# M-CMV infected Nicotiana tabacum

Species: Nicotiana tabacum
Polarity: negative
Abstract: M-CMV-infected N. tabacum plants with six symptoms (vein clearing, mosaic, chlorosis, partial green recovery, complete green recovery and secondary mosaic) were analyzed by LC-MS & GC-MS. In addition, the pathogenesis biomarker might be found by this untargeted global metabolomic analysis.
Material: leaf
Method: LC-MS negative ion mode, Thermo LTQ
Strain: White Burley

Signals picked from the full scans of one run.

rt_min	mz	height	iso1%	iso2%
4.18	610.1	4.8e2	-	-
4.18	275.1	4.6e2	-	-
4.18	861.0	4.1e2	-	-
4.19	336.2	2.2e3	24	-
4.19	410.3	1.3e3	-	-
4.19	948.0	1.2e3	-	-
4.19	534.3	6.9e2	-	-
4.19	560.8	5.9e2	-	-
4.19	351.3	5.4e2	-	-
4.19	549.7	5.1e2	-	-
4.19	476.3	5.0e2	-	-
4.19	498.3	4.5e2	-	-
4.19	486.7	4.3e2	-	-
4.20	389.0	9.1e2	-	-
4.20	603.2	8.1e2	50	-
4.20	644.7	6.0e2	-	-
4.20	825.5	5.4e2	66	-
4.20	388.0	5.4e2	-	-
4.20	301.3	5.2e2	-	-
4.20	495.0	4.9e2	-	-
4.20	779.1	4.4e2	-	-
4.20	468.4	4.4e2	-	-
4.20	817.5	4.3e2	-	-
4.21	203.1	2.2e3	-	-
4.21	447.3	7.3e2	-	-
4.21	456.2	4.7e2	-	-
4.21	384.2	4.7e2	-	-
4.21	503.1	4.5e2	-	-
4.21	646.4	4.3e2	-	-
4.21	427.3	4.3e2	-	-
4.22	144.2	2.5e3	-	-
4.22	257.1	8.1e2	-	-
4.22	506.8	5.4e2	-	-
4.22	406.1	4.9e2	-	-
4.22	371.5	4.7e2	-	-
4.22	467.3	4.2e2	-	-
4.22	874.3	4.1e2	-	-
4.22	370.6	9.1e2	-	-
4.22	645.2	4.9e2	-	-
4.22	379.1	4.5e2	-	-
